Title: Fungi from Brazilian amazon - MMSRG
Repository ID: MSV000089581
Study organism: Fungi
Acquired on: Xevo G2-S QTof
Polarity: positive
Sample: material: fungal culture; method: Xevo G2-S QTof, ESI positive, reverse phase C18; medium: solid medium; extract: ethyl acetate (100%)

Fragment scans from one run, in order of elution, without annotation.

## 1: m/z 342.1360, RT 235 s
strong (>30%): 190.0486 192.0284 210.0384 278.1009
medium (5-30%): 166.0481 175.0751 180.0641 191.0521 193.0289 194.0427 208.0574 226.1071 252.1214 260.0893 262.1061 279.1029 280.1158 288.0858 296.1105 298.1271 306.0915 324.1036

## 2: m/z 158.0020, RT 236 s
strong (>30%): 106.9911
medium (5-30%): 102.0318 116.9758 125.0018 158.0018
weak (<5%): 104.9665 107.9484 110.0210 111.0361 114.9675 117.9604 121.0058 130.0041 130.0116 130.0723 131.0819 135.9431 137.0351 138.0344 141.9573 143.0362 154.0454

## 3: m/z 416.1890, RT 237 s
strong (>30%): 398.1808 416.1924
medium (5-30%): 310.1285 380.1689 399.1863
weak (<5%): 202.1068 260.1173 270.0998 280.1192 292.1137 308.1101 326.1298 328.1004 362.1650 378.0283 379.0460 380.0595 398.1132 400.1625 401.1633 401.1872 402.1745

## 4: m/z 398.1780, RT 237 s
strong (>30%): 264.1225 310.1282
medium (5-30%): 138.0170 139.0763 192.0655 202.1068 214.1093 226.1082 234.0795 242.1001 246.1129 248.0905 250.1048 260.1111 266.1035 268.1179 284.1167 292.1188 336.1791 362.1629 380.1703 382.1815

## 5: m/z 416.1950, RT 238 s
strong (>30%): 416.1919
medium (5-30%): 310.1281 380.1707 398.1811 399.1836
weak (<5%): 112.0396 123.0078 252.0842 292.1176 311.1332 326.1170 326.1244 328.1031 334.1628 362.1625 378.0194 378.0294 380.1274 381.1749 397.1667 400.1878 402.1736

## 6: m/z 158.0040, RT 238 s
strong (>30%): 106.9924
medium (5-30%): 105.0709 113.9679 114.9705 115.0549 116.9749 117.0698 119.0869 125.0041 132.0609 135.0235 137.0358 138.0355 145.0674 151.8811
weak (<5%): 106.9556 120.0225 121.0103 134.0592

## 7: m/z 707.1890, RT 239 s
strong (>30%): 615.1742 661.1807 662.1837 707.1868
medium (5-30%): 597.1656 616.1796 633.1850 643.1688 644.1680 663.1851 679.1917 680.1944 689.1746 690.1786
weak (<5%): 366.1067 598.1674 617.1866 625.1533 645.1811 664.1942 681.2003 691.1802

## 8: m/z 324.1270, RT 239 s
strong (>30%): 107.0125 123.0072
medium (5-30%): 110.0574 112.0401 117.0689 124.0111 124.0404 126.0516 129.0695 133.0288 134.0617 136.0394 138.0558 138.0881 148.0380 150.0542 154.0474 162.0509 164.0363 166.0487 178.0491 192.0266

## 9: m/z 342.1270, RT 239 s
strong (>30%): 296.1125 324.1075
medium (5-30%): 190.0497 192.0283 210.0393 278.1017 288.0856 297.1157 306.0967 325.1098 326.1162
weak (<5%): 202.1065 226.1074 279.1056 289.0897 298.1218 307.0997

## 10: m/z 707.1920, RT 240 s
strong (>30%): 597.1648 615.1752 616.1780
medium (5-30%): 338.0803 579.1531 581.1671 598.1686 599.1754 617.1837 625.1592 633.1839 643.1700 644.1713 661.1798
weak (<5%): 190.0490 192.0294 513.1041 527.1240 600.1808 607.1497 626.1623 662.1860

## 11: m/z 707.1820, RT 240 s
strong (>30%): 579.1474 597.1588 598.1622
medium (5-30%): 192.0262 278.1006 292.0730 320.0663 330.0521 338.0776 348.0603 509.1060 513.1025 551.1528 580.1522 581.1616 599.1705 615.1693 616.1735 625.1550
weak (<5%): 416.1198 514.1051 554.1036

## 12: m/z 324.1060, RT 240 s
strong (>30%): 324.1037
medium (5-30%): 192.0266 210.0376 278.0995 280.1148 288.0831 306.0931 308.1078
weak (<5%): 175.0728 190.0465 193.0296 194.0424 202.1039 208.0573 260.0891 262.1029 281.1162 289.0859 290.0979 307.0963 309.1122 310.1259

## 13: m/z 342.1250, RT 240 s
strong (>30%): 190.0475 192.0269 210.0371 278.0989
medium (5-30%): 112.0378 175.0731 180.0627 191.0506 193.0294 208.0576 226.1047 260.0885 279.1014 288.0828 296.1088 306.0932 324.1034
weak (<5%): 198.1098 203.0666 211.0404 280.1089 297.1122

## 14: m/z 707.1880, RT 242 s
strong (>30%): 615.1749 661.1812 662.1829 707.1860
medium (5-30%): 597.1638 616.1777 633.1861 643.1700 644.1740 663.1886 679.1913 680.1931 689.1751 690.1791
weak (<5%): 617.1819 625.1600 634.1895 645.1824 664.1935 671.1653 681.1934 691.1850

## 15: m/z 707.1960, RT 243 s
strong (>30%): 597.1597 598.1625 615.1702 616.1743
medium (5-30%): 338.0786 579.1483 581.1625 599.1699 617.1756 625.1534 633.1796 643.1644 644.1661 661.1744 662.1763
weak (<5%): 102.0327 513.1016 527.1190 600.1767 607.1424 626.1562 634.1841

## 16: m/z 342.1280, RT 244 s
strong (>30%): 296.1104 324.1050
medium (5-30%): 190.0487 192.0272 278.0997 288.0840 297.1133 306.0945 325.1078 326.1138
weak (<5%): 175.0736 202.1053 210.0377 226.1045 279.1028 298.1164 307.0978

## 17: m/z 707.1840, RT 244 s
strong (>30%): 597.1554 598.1580 615.1653 616.1685
medium (5-30%): 338.0753 579.1440 581.1579 599.1659 617.1705 625.1486 633.1736 643.1603 644.1664 661.1701 662.1750
weak (<5%): 112.0381 192.0251 527.1122 600.1741 607.1408 634.1805 645.1682

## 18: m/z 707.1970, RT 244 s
strong (>30%): 597.1569 598.1592
medium (5-30%): 192.0264 292.0709 320.0665 322.0851 338.0761 513.1002 551.1521 569.1628 579.1461 580.1511 581.1591 599.1635 607.1378 615.1671 616.1759 625.1528
weak (<5%): 330.0503 495.0897 514.1020 527.1143

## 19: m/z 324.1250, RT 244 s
strong (>30%): 280.1156 308.1100
medium (5-30%): 192.0276 194.0432 210.0379 262.1069 278.0991 288.0844 290.0996 306.0939 309.1147
weak (<5%): 175.0722 190.0470 192.0633 195.0446 260.0924 281.1174 282.1280 289.0861 291.1024 307.0978 310.1189

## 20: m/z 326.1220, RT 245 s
strong (>30%): 110.0613 112.0395 123.0076 125.0245 138.0559 148.0399 163.0647 164.0705 166.0514
medium (5-30%): 107.0124 110.0562 120.0468 122.0602 126.0559 136.0385 136.0766 137.0231 138.0920 146.0604 150.0553 154.0504 162.0599

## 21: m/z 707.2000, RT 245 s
strong (>30%): 707.1899
weak (<5%): 110.0607 342.1197 480.9449 615.1772 633.1779 633.1932 661.1836 679.1924 689.1786 691.1965 692.1910 692.2158 693.1949

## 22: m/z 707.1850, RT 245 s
strong (>30%): 661.1876 707.1924
medium (5-30%): 597.1677 615.1793 616.1848 617.1921 633.1886 643.1754 645.1874 662.1898 663.1915 679.1971 689.1808 691.1957 692.1989
weak (<5%): 599.1901 644.1788 646.1918 671.1860 680.1832 680.2004 690.1955

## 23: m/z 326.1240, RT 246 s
strong (>30%): 110.0606 112.0398 125.0239 138.0559 148.0406 166.0510
medium (5-30%): 107.0123 109.0290 111.0625 113.0443 120.0438 124.0403 126.0559 136.0399 138.0920 139.0582 146.0601 152.1061 154.0505 162.0596 163.0634 164.0713

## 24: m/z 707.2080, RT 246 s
strong (>30%): 691.1937 692.2017
medium (5-30%): 109.0275 110.0616 112.0390 126.0561 136.0777 213.1504 265.0742 296.1166 366.1077 558.1607 589.1527 597.1715 615.1674 661.1827 663.2116 665.1951 674.1396 679.1900 689.2524 693.1816

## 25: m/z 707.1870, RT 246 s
strong (>30%): 615.1752 661.1803 662.1846 691.1932 707.1874
medium (5-30%): 597.1641 616.1696 616.1895 617.1882 625.1584 627.1740 633.1862 634.1893 643.1693 645.1815 663.1896 679.1942 680.1969 689.1770 692.1891
weak (<5%): 534.0913 647.1982

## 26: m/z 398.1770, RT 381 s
strong (>30%): 138.0162
medium (5-30%): 109.0264 111.0183 112.0373 126.0533 138.0892 139.0215 140.0311 149.0202 150.0516 154.0473 168.0617 175.0361 192.0622 220.0568
weak (<5%): 121.0266 121.0626 136.0366 152.0318 163.0728 191.0662 206.0779

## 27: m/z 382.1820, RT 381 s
strong (>30%): 364.1686 382.1791
medium (5-30%): 232.0924 310.1224 318.1639 336.1735 346.1579 365.1715
weak (<5%): 123.0775 138.0142 226.1039 248.1233 250.1049 311.1271 319.1658 320.1751 343.0671 347.1639 366.1765

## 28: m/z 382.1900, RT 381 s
strong (>30%): 232.0925
medium (5-30%): 167.0270 233.0959 234.1027 250.1024 318.1637 319.1666 364.1675
weak (<5%): 123.0792 138.0160 140.0303 178.0461 180.0613 191.0665 198.1092 224.0881 226.1009 248.1240 264.1176 266.1334 346.1576 365.1689

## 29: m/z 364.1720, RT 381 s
strong (>30%): 138.0165 152.0319 191.0678 204.0624 219.0621 232.0944
medium (5-30%): 123.0788 126.0538 138.0889 140.0319 163.0728 164.0762 170.0425 180.0629 190.0706 192.0701 192.0986 218.0783 220.0659 233.0989 233.1259 234.1078

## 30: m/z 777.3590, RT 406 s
strong (>30%): 366.1916 741.3233 742.3284 759.3352 760.3378 761.3437
medium (5-30%): 364.1763 367.1957 540.2217 558.2327 572.2521 576.2474 697.3333 713.3289 723.3145 724.3173 725.3264 731.3399 743.3373 744.3382 762.3478 763.3619
